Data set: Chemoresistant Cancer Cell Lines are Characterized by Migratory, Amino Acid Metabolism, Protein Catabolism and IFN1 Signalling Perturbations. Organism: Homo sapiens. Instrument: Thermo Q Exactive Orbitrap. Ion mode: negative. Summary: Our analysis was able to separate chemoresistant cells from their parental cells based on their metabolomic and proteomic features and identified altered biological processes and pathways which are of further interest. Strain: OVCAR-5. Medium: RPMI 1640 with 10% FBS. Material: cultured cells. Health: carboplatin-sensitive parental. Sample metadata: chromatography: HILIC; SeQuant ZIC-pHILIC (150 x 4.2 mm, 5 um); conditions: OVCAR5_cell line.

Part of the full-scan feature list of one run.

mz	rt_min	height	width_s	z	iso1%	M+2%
680.7064	15.50	1.9e6	33	-	-	-
308.8500	15.50	1.9e6	34	-	-	-
401.8375	15.50	1.7e6	19	-	-	-
387.8160	15.50	1.6e6	33	-	-	-
484.7969	15.50	1.5e6	24	-	-	-
328.8591	15.50	1.3e6	23	-	-	-
730.7108	15.50	1.3e6	32	-	-	-
471.7749	15.50	8.3e5	27	-	-	-
491.7713	15.50	7.3e5	14	-	-	-
385.8070	15.50	7.1e5	6	-	-	-
564.7130	15.50	5.7e5	51	-	-	-
266.9051	15.50	5.2e5	6	-	-	-
558.7730	15.51	2.7e6	28	-	-	-
728.7129	15.51	2.2e6	31	-	-	-
431.8151	15.51	2.0e6	24	-	-	-
664.7381	15.51	1.7e6	22	-	-	-
181.9658	15.51	1.6e6	9	-	-	-
460.7941	15.51	1.5e6	20	-	-	-
834.6772	15.51	1.2e6	22	-	-	-
537.7806	15.51	1.2e6	24	-	-	-
222.9154	15.51	1.1e6	38	-	-	-
483.7960	15.51	1.1e6	23	-	-	-
357.8383	15.51	1.1e6	22	-	-	-
768.7046	15.51	9.6e5	22	-	-	-
405.8052	15.51	8.5e5	36	-	-	-
598.7438	15.51	5.2e5	11	-	-	-
382.8394	15.53	2.7e6	25	-	-	-
662.7392	15.53	2.1e6	31	-	-	-
816.7110	15.53	1.6e6	9	-	-	-
606.7806	15.53	1.5e6	11	-	-	-
416.8589	15.53	1.5e6	14	-	-	-
414.8143	15.53	1.4e6	30	-	-	-
264.9081	15.53	1.4e6	19	-	-	-
712.7442	15.53	1.2e6	11	-	-	-
432.8140	15.53	1.2e6	13	-	-	-
530.7935	15.53	1.0e6	7	-	-	-
349.8538	15.53	1.0e6	4	-	-	-
1048.6017	15.53	8.5e5	18	-	-	-
472.8217	15.53	8.3e5	30	-	-	-
370.8501	15.53	7.7e5	15	-	-	-
448.8328	15.53	6.8e5	5	-	-	-
489.8280	15.53	6.4e5	6	-	-	-
424.8322	15.53	6.3e5	5	-	-	-
371.8487	15.53	6.2e5	15	-	-	-
405.8436	15.54	2.7e6	17	-	-	-
710.7468	15.54	2.6e6	20	-	-	-
776.7186	15.54	2.4e6	6	-	-	-
372.8583	15.54	2.2e6	26	-	-	-
406.8414	15.54	2.2e6	9	-	-	-
434.8236	15.54	2.0e6	8	-	-	-
373.8567	15.54	1.9e6	8	-	-	-
435.8221	15.54	1.9e6	11	-	-	-
488.8041	15.54	1.8e6	6	-	-	-
320.8748	15.54	1.6e6	5	-	-	-
402.8354	15.54	1.5e6	26	-	-	-
487.8046	15.54	1.4e6	20	-	-	-
332.8769	15.54	1.4e6	25	-	-	-
507.8006	15.54	1.3e6	12	-	-	-
1046.6038	15.54	1.3e6	8	-	-	-
455.8172	15.54	1.2e6	11	-	-	-
506.7946	15.54	1.1e6	21	-	-	-
520.8263	15.54	1.1e6	14	-	-	-
508.8022	15.54	1.1e6	6	-	-	-
882.6813	15.54	8.0e5	9	-	-	-
479.8224	15.54	7.9e5	7	-	-	-
126.0030	15.54	6.4e5	8	-	-	-
590.7689	15.54	6.2e5	6	-	-	-
511.8070	15.54	6.1e5	12	-	-	-
229.9714	15.54	5.8e5	5	-	-	-
263.9243	15.54	4.0e5	6	-	-	-
344.8774	15.56	2.8e6	5	-	-	-
542.8084	15.56	2.5e6	5	1	31	-
670.7534	15.56	2.4e6	9	-	-	-
323.8826	15.56	1.9e6	7	-	-	-
860.6972	15.56	1.7e6	6	-	-	-
319.8759	15.56	1.5e6	10	-	-	-
425.8396	15.56	1.5e6	6	-	-	-
1152.5672	15.56	9.1e5	8	-	-	-
514.8284	15.56	7.6e5	6	-	-	-
163.9997	15.56	6.3e5	8	-	-	-
1154.5651	15.56	6.3e5	5	-	-	-
324.8814	15.56	4.8e5	7	-	-	-
418.8558	15.57	2.4e6	7	-	-	-
641.7756	15.57	1.8e6	5	-	-	-
377.8630	15.57	1.8e6	11	-	-	-
365.8734	15.57	1.6e6	5	-	-	-
597.8097	15.57	1.6e6	4	-	-	-
608.7943	15.57	1.5e6	5	1	59	-
694.7540	15.57	1.4e6	7	-	-	-
269.9638	15.57	1.4e6	5	-	-	-
513.8287	15.57	1.3e6	5	-	-	-
419.8549	15.57	1.3e6	5	-	-	-
502.8379	15.57	1.2e6	4	-	-	-
407.8650	15.57	1.1e6	5	-	-	-
747.7360	15.57	1.1e6	4	-	-	-
375.9282	15.57	1.1e6	9	-	-	-
547.8631	15.57	7.6e5	4	-	-	-
312.8940	15.57	6.7e5	8	-	-	-
555.8082	15.59	2.1e6	4	1	41	-
714.7573	15.59	2.0e6	5	-	-	-
588.7935	15.59	1.5e6	6	-	-	-
767.7393	15.59	1.4e6	6	-	-	-
661.7745	15.59	1.3e6	5	-	-	-
544.8285	15.59	1.1e6	6	-	-	-
533.8384	15.59	9.5e5	5	-	-	-
432.3690	15.60	1.3e6	30	-	-	-
334.9182	15.60	1.0e6	5	-	-	-
483.8658	15.60	8.5e5	9	-	-	-
335.9350	15.60	8.5e5	11	-	-	-
296.9213	15.60	6.7e5	14	-	-	-
826.7276	15.63	2.6e6	28	-	-	-
950.6874	15.63	2.4e6	25	-	-	-
190.9433	15.63	2.0e6	37	-	-	-
862.7704	15.63	1.6e6	16	-	-	-
474.3598	15.63	1.6e6	8	-	-	-
516.3513	15.63	1.3e6	27	-	-	-
792.2457	15.63	1.1e6	6	-	-	-
689.4501	15.63	9.8e5	12	-	-	-
228.8943	15.63	8.5e5	8	-	-	-
749.7591	15.65	2.8e6	29	-	-	-
853.7511	15.65	2.1e6	6	-	-	-
725.8053	15.65	1.9e6	28	-	-	-
256.9263	15.65	1.7e6	22	-	-	-
227.7931	15.65	1.6e6	13	-	-	-
611.3244	15.65	1.3e6	16	-	-	-
619.8408	15.65	1.0e6	28	-	-	-
527.8414	15.65	9.4e5	8	-	-	-
482.8766	15.65	8.9e5	11	-	-	-
703.8266	15.65	8.7e5	7	-	-	-
285.9532	15.65	7.3e5	7	-	-	-
114.0170	15.65	6.7e5	9	-	-	-
737.2989	15.65	6.6e5	5	-	-	-
100.2176	15.65	4.7e5	7	-	-	-
811.7585	15.66	2.5e6	7	-	-	-
800.7697	15.66	2.2e6	25	-	-	-
176.8170	15.66	2.0e6	11	-	-	-
180.8126	15.66	1.9e6	11	-	-	-
686.2788	15.66	1.8e6	26	2	91	-
1003.6666	15.66	1.7e6	14	-	-	-
904.7603	15.66	1.5e6	18	-	-	-
992.6860	15.66	1.3e6	22	-	-	-
150.9622	15.66	1.2e6	22	-	-	-
708.8029	15.66	1.2e6	14	-	-	-
909.7087	15.66	1.1e6	27	-	-	-
362.8905	15.66	1.0e6	11	-	-	-
219.9811	15.66	9.5e5	10	-	-	-
206.9394	15.66	9.0e5	8	-	-	-
729.4691	15.66	8.8e5	8	-	-	-
739.4261	15.66	8.4e5	7	-	-	-
139.9939	15.66	7.4e5	31	-	-	-
166.9636	15.66	7.0e5	10	-	-	-
147.0296	15.66	6.8e5	5	-	-	-
613.2965	15.68	2.8e6	20	-	-	-
96.9880	15.68	2.5e6	41	-	-	-
727.7779	15.68	2.4e6	27	-	-	-
931.6907	15.68	2.0e6	30	-	-	-
730.7843	15.68	2.0e6	27	-	-	-
91.6386	15.68	1.9e6	30	-	-	-
851.7806	15.68	1.8e6	5	-	-	-
323.9047	15.68	1.1e6	21	-	-	-
661.4507	15.68	1.1e6	6	-	-	-
294.9373	15.68	9.8e5	10	-	-	-
168.9727	15.68	8.3e5	45	-	-	-
174.0881	15.68	6.9e5	6	-	-	-
232.7635	15.68	5.4e5	7	-	-	-
451.3292	15.68	5.0e5	6	-	-	-
886.7237	15.69	2.7e6	31	-	-	-
190.9546	15.69	1.8e6	35	-	-	-
842.7604	15.69	1.7e6	19	-	-	-
163.9633	15.69	1.7e6	63	-	-	-
772.7450	15.69	1.5e6	12	-	-	-
655.2885	15.69	1.4e6	18	-	-	-
688.1343	15.69	1.3e6	10	-	-	-
822.7508	15.71	2.6e6	26	-	-	-
754.0806	15.71	2.4e6	25	-	-	-
417.8936	15.71	1.7e6	15	-	-	-
633.2986	15.71	1.6e6	26	-	-	-
882.7782	15.71	1.4e6	25	-	-	-
185.9710	15.71	1.3e6	74	-	-	-
486.8540	15.71	1.2e6	31	-	-	-
840.7869	15.71	1.2e6	24	-	-	-
717.4438	15.71	1.2e6	16	-	-	-
739.2603	15.71	1.2e6	29	-	-	-
917.7196	15.71	1.2e6	12	-	-	-
695.3068	15.71	1.1e6	21	-	-	-
267.7476	15.71	9.4e5	7	-	-	-
711.4340	15.71	9.1e5	14	-	-	-
684.3150	15.71	8.6e5	5	-	-	-
1142.6147	15.71	8.4e5	24	-	-	-
169.8493	15.71	7.4e5	10	-	-	-
653.3154	15.71	7.4e5	13	-	-	-
316.7261	15.71	7.1e5	11	-	-	-
303.9084	15.72	2.7e6	29	-	-	-
719.2617	15.72	2.3e6	24	-	-	-
588.8408	15.72	1.7e6	28	-	-	-
202.9523	15.72	1.4e6	39	-	-	-
648.1168	15.72	1.4e6	23	-	-	-
164.9639	15.72	1.3e6	71	-	-	-
337.3960	15.72	1.2e6	29	2	44	-
695.4596	15.72	1.2e6	5	-	-	-
123.9707	15.72	9.3e5	24	-	-	-
692.8326	15.72	9.0e5	25	-	-	-
91.6358	15.72	8.2e5	35	-	-	-
305.7629	15.72	4.6e5	8	-	-	-
103.4095	15.72	4.5e5	25	-	-	-
377.9013	15.74	1.9e6	25	-	-	-
906.7327	15.74	1.9e6	15	-	-	-
798.7974	15.74	1.6e6	7	-	-	-
782.0745	15.74	1.4e6	10	-	-	-
207.9530	15.74	1.3e6	35	-	-	-
1089.6324	15.74	1.0e6	10	-	-	-
92.0674	15.74	5.1e5	21	-	-	-
820.7778	15.75	2.1e6	21	-	-	-
493.8679	15.75	1.9e6	20	-	-	-
860.0449	15.75	1.4e6	25	-	-	-
538.3336	15.75	1.1e6	13	-	-	-
751.4505	15.75	9.9e5	22	-	-	-
463.8703	15.75	9.1e5	30	-	-	-
268.9091	15.75	8.1e5	36	-	-	-
269.7458	15.75	7.1e5	8	-	-	-
156.9548	15.75	6.1e5	10	-	-	-
767.4136	15.77	2.6e6	24	-	-	-
451.8762	15.77	2.5e6	20	-	-	-
702.7909	15.77	1.7e6	12	-	-	-
167.9605	15.77	1.7e6	35	-	-	-
161.9757	15.77	1.5e6	30	-	-	-
756.8049	15.77	1.3e6	25	-	-	-
114.9360	15.77	1.2e6	33	-	-	-
746.7538	15.77	1.2e6	25	-	-	-
188.9215	15.77	1.0e6	67	-	-	-
873.7621	15.77	1.0e6	15	-	-	-
1056.6471	15.77	8.8e5	10	-	-	-
795.4145	15.77	6.8e5	5	-	-	-
580.3161	15.78	1.8e6	27	-	-	-
939.7008	15.78	1.4e6	21	-	-	-
569.8347	15.78	1.2e6	26	-	-	-
633.7978	15.78	1.0e6	23	-	-	-
442.8896	15.78	9.4e5	30	-	-	-
787.8046	15.78	9.1e5	16	-	-	-
355.9193	15.78	9.1e5	15	-	-	-
719.0937	15.78	9.1e5	5	-	-	-
380.8894	15.78	8.9e5	18	-	-	-
704.1030	15.78	8.5e5	12	-	-	-
667.4681	15.78	7.1e5	20	-	-	-
421.3784	15.78	6.6e5	11	-	-	-
104.0352	15.78	4.7e5	5	-	-	-
760.7510	15.80	2.8e6	28	-	-	-
829.7967	15.80	1.3e6	15	-	-	-
143.9911	15.80	1.2e6	34	-	-	-
937.7339	15.80	1.0e6	9	-	-	-
750.2609	15.80	1.0e6	10	-	-	-
273.9248	15.81	1.4e6	17	-	-	-
845.2278	15.81	1.3e6	24	2	83	-
792.2434	15.81	1.2e6	19	-	-	-
871.7888	15.81	1.2e6	12	-	-	-
379.3865	15.81	1.1e6	27	-	-	-
602.3056	15.81	1.1e6	19	-	-	-
703.8229	15.81	1.0e6	14	-	-	-
432.8697	15.81	8.7e5	30	-	-	-
955.7688	15.81	7.9e5	8	-	-	-
823.2554	15.81	6.8e5	5	-	-	-
163.9938	15.81	4.2e5	5	-	-	-
855.7233	15.83	2.7e6	22	-	-	-
738.1095	15.83	2.2e6	5	-	-	-
313.9172	15.83	1.8e6	40	-	-	-
527.3400	15.83	1.5e6	19	-	-	-
535.8587	15.83	1.5e6	23	-	-	-
547.8261	15.83	1.2e6	36	-	-	-
454.3508	15.83	1.2e6	30	-	-	-
664.3067	15.83	1.0e6	17	-	-	-
208.9538	15.83	1.0e6	21	-	-	-
695.8042	15.83	1.0e6	22	-	-	-
116.9343	15.83	7.4e5	18	-	-	-
673.3264	15.83	7.0e5	7	-	-	-
124.9715	15.83	6.2e5	8	-	-	-
269.9275	15.83	6.0e5	19	-	-	-
833.7424	15.84	2.5e6	21	-	-	-
560.3148	15.84	2.4e6	18	-	-	-
732.0922	15.84	2.0e6	27	-	-	-
972.6781	15.84	1.4e6	24	-	-	-
928.7148	15.84	1.4e6	23	-	-	-
580.8156	15.84	1.4e6	27	-	-	-
915.7491	15.84	9.8e5	11	-	-	-
502.8865	15.84	7.2e5	12	-	-	-
789.7783	15.86	2.1e6	15	-	-	-
485.3515	15.86	1.1e6	25	-	-	-
644.2968	15.86	1.0e6	26	-	-	-
103.4125	15.86	8.9e5	30	-	-	-
402.3715	15.86	8.9e5	7	-	-	-
810.0723	15.86	8.2e5	9	-	-	-
358.9078	15.86	7.7e5	27	-	-	-
505.3606	15.86	6.3e5	6	-	-	-
968.0721	15.86	6.0e5	9	-	-	-
789.4026	15.87	2.6e6	6	-	-	-
813.7329	15.87	2.0e6	12	-	-	-
719.7624	15.87	2.0e6	25	-	-	-
723.4581	15.87	1.6e6	17	-	-	-
748.2884	15.87	1.3e6	11	-	-	-
932.6907	15.87	1.3e6	29	-	-	-
895.7410	15.87	1.2e6	12	-	-	-
817.3971	15.87	1.1e6	22	-	-	-
739.4277	15.87	9.3e5	13	3	147	-
418.9033	15.87	8.1e5	20	-	-	-
454.8512	15.87	6.9e5	10	-	-	-
778.7891	15.89	1.7e6	12	-	-	-
548.8249	15.89	1.6e6	29	-	-	-
1116.6363	15.89	1.4e6	27	-	-	-
622.3158	15.89	1.3e6	27	-	-	-
966.7590	15.89	1.2e6	29	-	-	-
716.1268	15.89	1.2e6	16	-	-	-
913.7783	15.89	1.1e6	14	-	-	-
186.9718	15.89	1.1e6	57	-	-	-
680.8069	15.89	1.1e6	17	-	-	-
527.8405	15.89	1.0e6	16	-	-	-
722.1406	15.89	9.2e5	12	-	-	-
924.7690	15.89	8.5e5	11	-	-	-
112.7440	15.89	5.4e5	14	-	-	-
485.8528	15.90	2.6e6	30	-	-	-
672.8235	15.90	2.5e6	21	-	-	-
710.1138	15.90	1.6e6	10	-	-	-
895.3664	15.90	1.4e6	5	-	-	-
724.7721	15.90	1.3e6	9	-	-	-
732.4249	15.90	1.1e6	14	-	-	-
774.7472	15.90	9.8e5	5	-	-	-
100.9746	15.90	6.6e5	13	-	-	-
935.7597	15.92	1.5e6	11	-	-	-
825.2255	15.92	1.4e6	25	-	-	-
767.7987	15.92	1.3e6	24	-	-	-
558.3425	15.92	9.0e5	13	-	-	-
801.4233	15.92	7.6e5	7	-	-	-
944.0202	15.92	7.1e5	5	-	-	-
100.2176	15.92	4.3e5	17	-	-	-
769.7686	15.93	2.8e6	21	-	-	-
983.6696	15.93	2.6e6	27	-	-	-
864.7311	15.93	2.2e6	23	-	-	-
970.6838	15.93	2.1e6	30	-	-	-
124.0014	15.93	2.0e6	71	-	-	-
508.8358	15.93	2.0e6	33	-	-	-
666.2781	15.93	2.0e6	14	-	-	-
809.7878	15.93	1.8e6	23	-	-	-
390.3779	15.93	1.7e6	29	-	-	-
893.7678	15.93	1.6e6	20	-	-	-
379.8883	15.93	1.5e6	32	-	-	-
772.2428	15.93	1.3e6	27	-	-	-
1015.6718	15.93	1.2e6	24	-	-	-
102.9896	15.93	1.1e6	35	-	-	-
1160.6263	15.93	8.9e5	7	-	-	-
1001.3336	15.93	8.6e5	6	-	-	-
274.9258	15.93	7.4e5	46	-	-	-
156.9547	15.93	6.7e5	35	-	-	-
296.9063	15.95	2.2e6	36	-	-	-
569.3332	15.95	1.5e6	26	-	-	-
357.9071	15.95	1.1e6	35	-	-	-
706.2979	15.95	1.1e6	17	-	-	-
134.9728	15.95	9.7e5	25	-	-	-
608.8514	15.95	7.3e5	12	-	-	-
719.0932	15.95	6.8e5	5	-	-	-
714.8137	15.96	2.2e6	29	-	-	-
695.4645	15.96	1.4e6	10	-	-	-
611.3238	15.96	1.0e6	6	-	-	-
926.7488	15.96	9.4e5	5	-	-	-
684.3150	15.96	8.3e5	12	-	-	-
516.8523	15.96	5.6e5	9	-	-	-
232.7629	15.96	4.4e5	7	-	-	-
866.7152	15.98	2.2e6	26	-	-	-
146.9795	15.98	1.5e6	50	-	-	-
661.8323	15.98	1.4e6	14	-	-	-
686.7777	15.98	1.1e6	8	-	-	-
948.7240	15.98	1.0e6	9	-	-	-
335.3971	15.98	7.7e5	9	-	-	-
834.2421	15.98	6.9e5	5	-	-	-
290.9317	15.98	5.2e5	5	-	-	-
875.7319	15.99	1.8e6	21	-	-	-
294.9372	15.99	1.1e6	16	-	-	-
773.4342	15.99	9.0e5	8	-	-	-
577.8498	15.99	8.1e5	11	-	-	-
729.4682	15.99	8.0e5	14	-	-	-
337.8967	15.99	7.5e5	5	-	-	-
482.8775	15.99	6.9e5	12	-	-	-
272.9058	15.99	6.5e5	10	-	-	-
145.9784	16.01	2.1e6	34	-	-	-
560.8159	16.01	1.3e6	12	-	-	-
441.8907	16.01	1.3e6	36	-	-	-
752.7604	16.01	1.1e6	14	-	-	-
452.3791	16.01	7.0e5	5	-	-	-
315.4008	16.02	1.1e6	29	-	-	-
241.9213	16.02	6.8e5	9	-	-	-
474.8593	16.02	6.3e5	11	-	-	-
124.9715	16.04	5.0e5	9	-	-	-
683.7652	16.05	1.8e6	19	-	-	-
774.7515	16.05	5.7e5	7	-	-	-
670.8027	16.07	1.2e6	22	-	-	-
712.7952	16.07	9.5e5	24	-	-	-
430.3485	16.07	7.4e5	20	-	-	-
765.7780	16.07	6.4e5	10	-	-	-
513.3282	16.07	5.3e5	6	-	-	-
544.8292	16.08	2.4e6	20	-	-	-
533.8380	16.08	2.0e6	17	-	-	-
608.7966	16.08	1.9e6	21	-	-	-
714.7550	16.08	1.8e6	18	-	-	-
